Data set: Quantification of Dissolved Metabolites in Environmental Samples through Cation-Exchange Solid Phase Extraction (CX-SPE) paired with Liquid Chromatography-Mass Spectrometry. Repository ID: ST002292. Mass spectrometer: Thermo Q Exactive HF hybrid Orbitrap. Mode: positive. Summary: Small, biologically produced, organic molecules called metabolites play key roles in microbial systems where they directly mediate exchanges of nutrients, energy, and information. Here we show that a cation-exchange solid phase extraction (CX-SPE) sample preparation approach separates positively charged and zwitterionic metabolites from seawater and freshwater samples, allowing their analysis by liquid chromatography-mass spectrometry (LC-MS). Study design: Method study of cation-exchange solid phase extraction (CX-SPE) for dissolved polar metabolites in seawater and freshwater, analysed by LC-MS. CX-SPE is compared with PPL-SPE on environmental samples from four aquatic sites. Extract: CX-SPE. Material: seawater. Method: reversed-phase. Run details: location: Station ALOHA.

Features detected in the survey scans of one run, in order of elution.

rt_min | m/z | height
10.47 | 293.175 | 3.0e5
10.48 | 502.242 | 2.1e5
10.48 | 461.215 | 7.8e4
10.50 | 188.563 | 2.9e5
10.51 | 124.041 | 1.1e5
10.53 | 327.253 | 2.0e5
10.53 | 347.212 | 1.4e5
10.53 | 438.083 | 7.9e4
10.54 | 512.416 | 3.1e5
10.54 | 402.250 | 8.2e4
10.55 | 556.443 | 1.4e5
10.56 | 327.078 | 4.5e5
10.56 | 372.136 | 1.5e5
10.56 | 212.032 | 8.9e4
10.57 | 437.215 | 1.2e5
10.57 | 311.164 | 1.2e5
10.57 | 429.319 | 1.0e5
10.58 | 363.311 | 1.1e5
10.58 | 380.337 | 3.6e5
10.58 | 336.311 | 1.7e5
10.58 | 124.041 | 1.1e5
10.58 | 140.015 | 8.9e4
10.60 | 269.190 | 1.3e5
10.60 | 288.232 | 1.7e5
10.60 | 293.211 | 1.6e5
10.62 | 102.092 | 2.1e5
10.63 | 102.092 | 2.1e5
10.64 | 233.193 | 3.5e5
10.64 | 453.257 | 1.0e5
10.64 | 209.077 | 1.3e5
10.66 | 388.212 | 3.9e5
10.66 | 343.154 | 4.2e5
10.67 | 360.181 | 3.4e5
10.67 | 324.217 | 1.2e5
10.67 | 94.546 | 1.2e5
10.67 | 216.096 | 1.2e5
10.67 | 105.034 | 1.1e5
10.67 | 280.163 | 7.8e4
10.69 | 480.335 | 1.2e5
10.70 | 277.180 | 1.2e5
10.70 | 219.607 | 8.0e4
10.70 | 102.092 | 2.1e5
10.70 | 458.322 | 1.3e5
10.71 | 512.417 | 1.2e5
10.71 | 436.309 | 7.8e4
10.71 | 188.563 | 3.2e5
10.71 | 301.141 | 1.4e5
10.71 | 468.390 | 1.2e5
10.72 | 279.159 | 4.5e5
10.72 | 271.206 | 2.2e5
10.72 | 228.232 | 1.0e5
10.72 | 285.112 | 8.2e4
10.73 | 424.364 | 1.7e5
10.74 | 380.337 | 1.9e5
10.74 | 363.311 | 8.6e4
10.75 | 336.311 | 1.9e5
10.75 | 319.285 | 1.3e5
10.77 | 111.021 | 4.4e5
10.77 | 275.258 | 1.0e5
10.77 | 124.041 | 1.1e5
10.78 | 347.212 | 3.2e5
10.78 | 115.016 | 1.6e5
10.79 | 458.348 | 9.5e4
10.79 | 331.226 | 7.8e4
10.80 | 109.522 | 1.7e5
10.80 | 502.374 | 8.7e4
10.81 | 188.564 | 3.4e5
10.81 | 95.050 | 2.4e5
10.81 | 286.942 | 2.0e5
10.81 | 414.322 | 1.5e5
10.82 | 370.295 | 2.2e5
10.82 | 420.290 | 1.2e5
10.83 | 238.199 | 7.8e4
10.84 | 360.275 | 3.8e5
10.84 | 169.009 | 8.7e4
10.84 | 102.092 | 2.0e5
10.84 | 333.106 | 1.0e5
10.84 | 124.042 | 9.4e4
10.85 | 389.112 | 1.9e5
10.86 | 411.094 | 9.7e4
10.88 | 317.211 | 9.1e4
10.89 | 267.175 | 2.2e5
10.89 | 332.295 | 1.2e5
10.90 | 124.041 | 9.1e4
10.91 | 526.432 | 1.7e5
10.93 | 482.406 | 3.5e5
10.94 | 343.097 | 1.2e5
10.94 | 330.170 | 8.1e4
10.95 | 205.086 | 3.1e5
10.95 | 114.017 | 2.7e5
10.95 | 190.050 | 2.4e5
10.95 | 332.964 | 2.1e5
10.95 | 412.248 | 1.6e5
10.95 | 443.335 | 9.2e4
10.95 | 351.099 | 9.0e4
10.95 | 188.563 | 2.9e5
10.95 | 91.030 | 1.2e5
10.96 | 283.263 | 1.3e5
10.97 | 111.021 | 4.2e5
10.98 | 297.243 | 2.2e5
10.98 | 355.282 | 1.0e5
10.98 | 151.096 | 7.8e4
10.98 | 350.327 | 3.8e5
10.98 | 377.326 | 1.3e5
11.00 | 188.563 | 3.2e5
11.00 | 269.190 | 1.1e5
11.00 | 329.211 | 1.0e5
11.01 | 94.546 | 1.1e5
11.02 | 124.041 | 1.1e5
11.04 | 173.133 | 3.4e5
11.04 | 467.222 | 2.6e5
11.04 | 388.270 | 2.5e5
11.04 | 231.625 | 2.3e5
11.04 | 255.211 | 2.0e5
11.04 | 208.622 | 1.9e5
11.04 | 462.243 | 1.3e5
11.04 | 230.617 | 1.2e5
11.05 | 279.232 | 1.7e5
11.05 | 211.112 | 9.7e4
11.05 | 110.522 | 4.5e5
11.07 | 94.546 | 1.2e5
11.07 | 330.337 | 1.1e5
11.07 | 414.304 | 9.9e4
11.08 | 393.305 | 1.3e5
11.08 | 482.406 | 1.1e5
11.11 | 225.030 | 2.1e5
11.12 | 188.563 | 3.0e5
11.14 | 192.062 | 1.6e5
11.15 | 111.021 | 4.2e5
11.16 | 408.254 | 3.1e5
11.16 | 452.280 | 1.6e5
11.20 | 94.546 | 1.3e5
11.22 | 364.227 | 2.4e5
11.23 | 188.563 | 3.0e5
11.23 | 299.258 | 2.9e5
11.23 | 209.077 | 1.0e5
11.23 | 193.974 | 8.9e4
11.24 | 124.042 | 9.0e4
11.25 | 124.041 | 9.8e4
11.26 | 301.216 | 1.6e5
11.27 | 124.041 | 9.2e4
11.27 | 296.971 | 3.2e5
11.28 | 188.563 | 3.1e5
11.28 | 414.304 | 9.9e4
11.29 | 102.092 | 1.9e5
11.30 | 188.563 | 3.3e5
11.30 | 111.021 | 4.7e5
11.31 | 452.395 | 8.0e4
11.34 | 94.546 | 1.2e5
11.34 | 188.563 | 3.0e5
11.34 | 395.241 | 1.5e5
11.34 | 408.369 | 1.1e5
11.35 | 102.092 | 1.9e5
11.36 | 364.342 | 1.0e5
11.38 | 303.232 | 3.7e5
11.38 | 348.290 | 1.5e5
11.38 | 320.259 | 1.2e5
11.38 | 247.133 | 9.6e4
11.39 | 327.253 | 2.8e5
11.39 | 288.939 | 8.2e4
11.40 | 403.233 | 2.0e5
11.41 | 111.021 | 4.2e5
11.42 | 340.264 | 1.9e5
11.42 | 124.041 | 1.0e5
11.42 | 109.023 | 3.4e5
11.44 | 111.021 | 4.1e5
11.44 | 94.546 | 1.4e5
11.46 | 111.021 | 4.5e5
11.47 | 181.014 | 7.8e4
11.48 | 257.227 | 8.4e4
11.50 | 226.146 | 2.3e5
11.50 | 246.659 | 2.7e5
11.50 | 331.284 | 9.7e4
11.51 | 188.563 | 2.9e5
11.51 | 102.092 | 2.0e5
11.52 | 111.021 | 4.4e5
11.56 | 94.546 | 1.1e5
11.58 | 95.050 | 1.9e5
11.59 | 124.041 | 9.9e4
11.60 | 256.264 | 3.8e5
11.60 | 188.563 | 2.6e5
11.61 | 276.913 | 1.3e5
11.62 | 138.995 | 1.8e5
11.63 | 111.021 | 4.7e5
11.63 | 285.221 | 2.1e5
11.63 | 336.326 | 9.5e4
11.64 | 102.092 | 2.0e5
11.64 | 123.551 | 1.1e5
11.65 | 95.050 | 1.8e5
11.68 | 102.092 | 1.9e5
11.69 | 181.014 | 8.1e4
11.70 | 270.279 | 4.8e5
11.72 | 476.280 | 8.7e4
11.75 | 305.248 | 1.2e5
11.75 | 111.021 | 4.7e5
11.78 | 95.050 | 1.7e5
11.80 | 111.021 | 3.9e5
11.80 | 480.158 | 1.4e5
11.80 | 463.131 | 1.4e5
11.82 | 102.092 | 2.3e5
